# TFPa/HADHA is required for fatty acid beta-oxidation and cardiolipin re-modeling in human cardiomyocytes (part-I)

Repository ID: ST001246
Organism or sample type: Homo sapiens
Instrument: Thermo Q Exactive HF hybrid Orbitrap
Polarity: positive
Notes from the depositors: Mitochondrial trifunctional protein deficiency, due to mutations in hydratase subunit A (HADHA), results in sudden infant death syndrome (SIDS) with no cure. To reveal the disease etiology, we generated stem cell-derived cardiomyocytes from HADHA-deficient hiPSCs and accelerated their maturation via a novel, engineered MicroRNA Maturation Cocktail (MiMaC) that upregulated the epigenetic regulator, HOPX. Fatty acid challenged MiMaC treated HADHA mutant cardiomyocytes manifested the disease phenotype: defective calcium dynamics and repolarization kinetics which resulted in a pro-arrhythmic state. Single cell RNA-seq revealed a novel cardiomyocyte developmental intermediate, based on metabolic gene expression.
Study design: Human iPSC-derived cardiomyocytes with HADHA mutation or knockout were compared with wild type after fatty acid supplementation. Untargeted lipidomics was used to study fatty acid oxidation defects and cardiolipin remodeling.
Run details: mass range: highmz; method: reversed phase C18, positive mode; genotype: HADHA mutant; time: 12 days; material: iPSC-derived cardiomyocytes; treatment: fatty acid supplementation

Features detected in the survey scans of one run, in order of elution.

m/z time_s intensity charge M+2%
1582.1798 353 8.7e5 1 -
1550.1447 353 8.5e5 1 -
1454.0943 354 4.8e7 1 45
1522.1188 354 1.4e7 1 47
1590.1826 354 1.3e7 1 57
1564.1663 354 1.0e7 1 54
1546.1201 354 4.8e6 1 67
1594.1338 354 1.5e6 1 -
1492.1010 354 7.5e5 1 -
1504.1110 355 1.2e8 1 49
1511.1887 355 8.9e6 1 42
1430.0934 355 1.7e6 1 43
1526.0950 355 1.5e6 1 49
1537.2105 355 1.5e6 1 43
1504.3302 355 1.1e6 1 51
1355.8756 355 1.0e6 1 48
1530.1232 356 1.8e7 1 56
1480.1098 356 1.6e7 1 47
1600.2228 356 5.9e6 1 50
1464.1353 356 5.7e6 1 45
1574.2084 356 5.0e6 1 -
1521.2301 356 3.9e6 1 37
1616.1992 356 1.6e6 1 63
1519.1350 356 9.7e5 - -
1514.1513 356 6.5e7 1 49
1556.1370 356 1.1e6 1 -
1626.2382 357 1.4e6 1 53
1524.1950 357 4.9e7 1 46
1540.1664 357 2.0e7 1 50
1490.1524 357 8.5e6 1 45
1549.1361 357 3.4e6 - -
1567.1829 357 2.6e6 - -
1536.1288 357 2.3e6 1 56
1547.2462 357 1.1e6 1 31
1558.1824 358 3.4e6 1 56
1562.1390 358 1.3e6 - -
1546.1770 358 9.4e5 - -
1550.2104 359 5.0e7 1 48
1573.2560 359 3.1e6 1 42
1572.1938 359 1.8e6 - -
1573.1692 359 8.1e5 - -
1599.2770 361 4.4e6 1 76
1539.1374 361 8.3e5 - -
1576.2265 361 1.5e8 1 52
1598.2064 361 6.2e6 1 27
1518.1731 361 3.4e6 1 16
1573.2703 361 2.2e6 - -
1568.1923 361 1.5e6 1 29
1544.1898 361 1.4e6 1 -
1587.7128 361 1.3e6 2 -
1598.7088 361 1.1e6 1 36
1204.4024 361 9.2e5 2 -
1576.4632 362 1.2e6 1 49
1632.2049 362 1.1e6 1 -
1624.2218 362 7.1e5 - -
1555.1909 362 7.8e5 1 -
1602.2391 363 1.9e7 1 53
1554.1860 364 7.6e5 - -
1584.1938 364 2.1e7 1 50
1558.1791 364 1.6e7 1 49
1610.2117 364 5.0e6 1 51
1606.1661 364 2.5e6 1 55
1628.2577 364 2.4e6 1 44
1581.1472 364 1.6e6 1 27
1498.1211 364 1.2e6 1 61
1548.1265 364 9.6e5 1 -
1652.2565 364 9.2e5 1 68
1566.1476 365 1.7e7 1 51
1540.1321 365 9.7e6 1 51
1592.1618 365 8.6e6 1 53
1524.1336 365 2.2e6 1 45
1614.1503 365 2.0e6 1 53
1580.1514 365 1.5e6 1 61
1522.1120 365 8.4e5 1 -
1634.2141 365 7.4e5 1 -
1588.1241 365 2.3e6 1 62
1562.1072 365 1.2e6 1 -
1490.1165 367 2.1e6 1 -
1512.0966 368 7.3e5 1 -
1440.1007 368 9.5e5 1 39
1231.0551 370 2.0e6 1 39
1359.8488 371 2.2e7 1 34
1466.1157 371 1.9e6 1 45
1474.1204 371 1.2e6 1 42
1337.8667 372 1.4e7 1 33
1333.8331 372 1.0e7 1 33
1542.1757 372 1.7e6 1 -
1568.1976 372 1.7e6 1 62
1560.1941 372 1.5e6 1 49
1532.1399 372 1.3e6 1 -
1311.8511 372 7.8e6 1 32
1500.1365 373 3.6e7 1 46
1492.1325 373 3.5e7 1 44
1508.1408 373 9.5e6 1 46
1514.1121 373 4.0e6 1 65
1522.1159 373 2.6e6 1 -
1586.2075 373 9.9e5 1 56
1594.2147 373 9.2e5 1 41
1530.1355 373 8.2e5 - -
1518.1454 374 4.8e6 1 45
1531.1321 374 7.4e5 - -
1526.1504 375 6.1e6 1 48
1534.1664 375 2.3e6 1 -
1568.1685 375 9.7e5 1 -
1540.1292 375 9.1e5 1 -
1548.1315 376 1.0e6 1 82
1291.8612 377 8.8e5 1 33
1289.8338 379 1.5e6 1 -
1266.8494 379 4.8e6 1 13
1287.8279 379 4.6e6 1 -
1265.8465 380 6.5e6 - -
1528.2057 382 4.0e6 1 47
1576.1660 382 8.1e5 1 93
1560.1729 383 2.0e7 1 54
1534.1570 383 6.0e6 1 53
1620.2297 383 4.3e6 1 58
1582.1522 383 3.0e6 1 62
1552.1752 383 2.2e6 1 -
1526.1531 383 8.7e5 1 -
1642.2116 383 7.0e5 1 60
1556.1370 383 8.3e5 1 60
1347.8511 390 8.0e5 1 32
1565.2335 391 2.9e6 1 55
1543.2513 392 8.7e6 1 49
1460.1411 392 1.6e6 1 44
1595.2817 392 9.9e5 1 -
1242.0040 392 7.5e5 2 -
1528.1675 392 2.0e6 1 46
1626.3615 393 3.3e7 1 57
1611.2774 393 5.4e6 1 60
1648.3426 393 3.3e6 1 63
1517.2359 393 1.9e6 1 62
1633.2546 393 1.4e6 1 59
1593.2696 393 1.1e6 1 -
1619.2857 393 9.8e5 1 58
1569.2673 393 9.2e5 1 46
1600.3473 394 2.0e7 1 57
1585.2631 394 1.8e6 1 51
1625.3518 394 8.6e5 - -
1574.3342 395 3.6e6 1 57
1604.3137 395 2.6e6 1 -
1631.3298 395 1.1e6 1 -
1228.9966 395 7.2e5 2 -
1622.3306 395 2.5e6 1 69
1578.2985 395 8.5e5 1 16
1597.3109 395 7.4e5 1 -
1212.0367 407 2.3e6 1 39
1262.0513 407 2.1e6 1 -
1312.0672 407 8.2e5 1 45
1238.0470 410 1.1e6 1 42
1288.0625 410 8.5e5 1 39
1261.1029 410 6.9e5 1 48
1339.8838 410 3.3e6 1 33
1361.8652 411 6.7e6 1 34
1265.0668 411 1.4e6 - -
1237.1015 412 1.8e6 1 32
1264.0618 412 1.6e6 - -
1564.2055 412 2.5e6 1 52
1586.1871 412 1.0e6 1 52
1652.3794 434 1.5e6 1 60
1630.3972 434 9.4e5 1 57
1216.0681 442 1.3e7 1 37
1242.0830 444 2.5e6 1 38
1268.0956 446 7.3e5 1 42
1293.1618 447 1.6e6 - -
1294.1691 448 1.5e6 1 14
1318.2351 450 5.8e6 1 42
1292.2199 451 3.7e6 1 38
1266.2039 451 8.3e5 1 31
1330.0858 479 2.0e6 1 69
1276.1383 479 1.8e6 - -
1267.1749 480 2.0e6 1 39
1272.1301 481 6.4e7 1 38
1322.2687 489 1.1e6 1 45
1467.9259 529 2.1e6 1 45
1489.9102 530 1.2e6 1 42
1491.0067 530 2.7e6 1 -
1414.9769 530 7.0e5 - -
1423.9644 531 1.1e7 1 40
1440.9915 531 1.0e7 1 42
1445.9458 531 7.1e6 1 45
1495.9554 531 3.1e6 1 28
1449.9809 533 8.0e7 1 -
1453.9926 533 3.1e6 - -
1467.0065 535 8.4e7 1 45
1471.9597 535 5.4e7 1 44
1451.9861 535 3.5e7 1 -
1496.0411 535 1.7e6 1 14
1487.9326 535 1.2e6 1 58
1537.0827 535 1.2e6 1 48
1505.9364 535 9.0e5 - -
1494.4430 536 1.3e6 - -
1493.9379 536 4.3e6 1 -
1515.9256 536 1.6e6 1 -
1495.4453 537 7.3e5 - -
1517.9329 539 9.5e5 1 -
1493.0219 540 8.8e6 1 42
1475.9937 540 8.2e6 1 43
1497.9753 540 5.7e6 1 49
1519.9565 540 1.6e6 1 42
1541.9419 541 7.3e5 1 51
1469.9401 550 7.7e5 1 -
1494.0253 551 1.8e6 - -
1425.9796 553 5.5e6 1 40
1443.0071 553 5.4e6 1 40
1447.9617 553 3.8e6 1 -
1495.9538 553 3.1e6 1 83
1518.9415 553 1.3e6 - -
1519.0371 553 7.0e5 1 54
1469.0222 553 4.3e7 1 -
1451.9962 553 4.2e7 1 43
1473.9755 553 3.1e7 1 47
1496.4593 553 9.9e5 1 15
1507.4499 553 8.3e5 1 -
1471.0279 555 1.8e7 1 8
1478.0085 555 7.8e6 1 45
1495.0367 555 7.8e6 1 44
1499.9903 555 4.6e6 1 51
1517.9406 555 1.3e6 - -
1521.9693 559 1.4e6 1 -
1543.9569 561 7.0e5 1 50
1475.9911 572 1.1e7 1 49
1427.9952 572 3.7e6 1 40
1445.0226 572 3.4e6 1 42
1497.9691 572 3.1e6 1 59
1449.9776 572 2.5e6 1 -
1519.9556 572 1.5e6 1 55
1498.4748 572 7.2e5 1 16
1471.0378 574 2.0e7 1 43
1454.0114 574 2.0e7 1 43
1497.0527 575 5.6e6 1 41
1480.0248 575 5.5e6 1 42
1502.0064 575 2.9e6 1 50
1523.9839 578 8.7e5 1 -
1451.9928 590 1.2e6 1 -
1430.0112 592 1.9e6 1 41
1447.0384 592 1.7e6 1 42
1499.9863 592 8.1e5 1 -
1780.4626 592 7.5e5 1 84
1456.0266 592 4.2e6 1 43
1473.0533 592 4.0e6 1 42
1478.0073 592 2.1e6 1 55
1806.4779 592 8.4e5 1 81
1482.0408 594 1.3e6 - -
1499.0685 596 1.3e6 1 39
1483.0451 596 1.2e6 1 -
1731.4497 596 8.5e5 - -
1756.4596 596 7.4e5 1 -
1680.4308 597 9.4e5 1 69
1783.4810 598 8.1e5 - -
1732.4616 599 1.3e6 1 70
1706.4459 599 1.2e6 1 75
1809.4971 604 8.3e5 - -
1834.5086 604 7.0e5 1 -
1406.0109 606 7.6e5 1 39
1476.0736 612 1.0e6 - -
1432.0258 612 7.9e5 1 40
1449.0529 612 7.1e5 1 41
1758.4776 613 2.1e6 1 -
1458.0410 613 1.4e6 1 40
1475.0678 613 1.3e6 - -
1862.5382 613 9.5e5 - -
1784.4931 615 3.3e6 1 79
1810.5085 615 3.3e6 1 82
1836.5235 615 2.0e6 1 86
1708.4612 617 1.9e6 1 -
1863.5424 617 1.1e6 1 -
1682.4440 617 7.1e5 1 -
1734.4766 618 2.3e6 1 -
1760.4912 618 2.1e6 1 -
1632.4301 618 1.8e6 1 66
1658.4458 620 3.2e6 1 69
1653.4909 620 1.0e6 1 68
1684.4614 620 5.1e6 1 70
1787.5101 620 1.7e6 - -
1679.5068 620 1.6e6 1 71
1710.4770 621 7.1e6 1 74
1705.5224 621 2.7e6 1 73
1736.4923 622 7.4e6 - -
1738.4990 622 5.5e6 1 13
1731.5378 622 2.6e6 1 -
1737.4958 623 8.8e6 - -
1757.5532 623 1.9e6 1 78
1733.5441 623 1.9e6 1 10
1762.5076 623 5.7e6 1 74
1783.5691 623 7.3e5 - -
1839.5429 625 1.4e6 - -
1813.5270 625 1.4e6 - -
1784.5725 625 8.4e5 1 -
1788.5236 625 3.0e6 - -
1865.5591 626 8.6e5 - -
1789.5277 627 3.5e6 1 28
1835.6015 633 8.0e5 - -
1840.5557 633 3.3e6 - -
1841.5588 634 4.2e6 1 30
1814.5403 634 2.9e6 1 83
1866.5703 634 2.3e6 1 87
1836.6045 634 1.1e6 1 28
1809.5860 634 7.1e5 1 87
1892.5859 635 9.0e5 1 86
1738.5060 640 1.3e6 1 -
1764.5208 641 2.5e6 1 -
1790.5370 642 2.0e6 1 -
1817.5553 642 1.1e6 - -
1759.5694 642 9.4e5 1 -
1785.5845 642 7.8e5 1 -
1688.4925 642 5.9e6 1 73
1662.4764 642 1.8e6 1 67
1657.5219 642 1.4e6 1 75
1718.5212 642 9.9e5 1 23
1714.5082 643 9.7e6 1 76
1683.5384 643 4.7e6 1 75
1740.5236 644 1.2e7 1 73
1735.5695 644 8.6e6 1 79
1709.5542 644 8.4e6 1 73
1717.5182 644 3.1e6 - -
1319.2340 644 2.3e6 1 48
1293.2182 644 8.4e5 1 47
1761.5846 645 6.0e6 1 78
1766.5390 646 9.7e6 1 78
1787.6001 646 2.5e6 1 -
1792.5546 647 6.3e6 1 80
1789.6067 647 2.0e6 1 9
1813.6154 647 7.9e5 1 79
1818.5704 649 2.4e6 1 79
1844.5862 653 2.6e6 1 90
1870.6021 654 1.9e6 - -
1871.6056 655 2.6e6 1 30
1896.6179 655 1.3e6 1 -
1898.6244 657 1.2e6 1 16
1744.5548 666 7.3e6 1 75
1773.5805 666 3.4e6 1 10
1718.5391 666 2.8e6 1 76
1713.5847 666 2.1e6 1 73
1766.6191 666 9.1e6 1 28
1739.6009 666 5.4e6 1 78
1770.5698 668 1.0e7 1 79
1796.5848 668 7.3e6 1 82
1765.6161 668 7.3e6 - -
1791.6308 668 5.0e6 1 78
1817.6458 668 1.7e6 1 81
1769.6334 668 8.5e5 - -
1822.6006 669 2.8e6 1 81
1848.6170 670 9.3e5 1 79
1380.2524 673 9.7e5 1 52
1375.2978 673 7.2e5 1 53
1780.5924 675 1.1e6 1 78
1806.6080 675 9.2e5 1 81
1686.5503 675 8.9e5 1 70
1754.5764 675 7.0e5 1 78
1852.6489 688 1.2e6 1 86
1826.6340 688 1.9e6 1 85
1795.6651 688 8.2e5 1 82
1800.6191 688 2.1e6 1 81
1774.6036 688 1.1e6 1 76
1436.3111 696 3.2e7 1 60
1432.5746 696 8.7e5 1 -
1431.3616 696 1.5e8 1 59
1414.3339 696 9.0e6 1 62
1431.1497 696 8.5e5 1 60
1576.4566 699 7.9e5 1 75
1489.2219 718 1.1e6 1 57
1281.0541 723 8.1e6 1 46
1286.0059 723 2.5e6 1 46
1351.1308 723 1.9e6 1 53
1365.1459 723 7.0e5 1 55
1263.1898 729 7.7e6 1 50
1331.2520 733 2.0e7 1 55
1336.1983 733 1.2e6 1 59
1399.3148 736 1.7e7 1 62
1404.2592 737 1.1e6 1 63
1467.3779 739 4.7e6 1 66
1535.4393 742 1.1e6 1 74
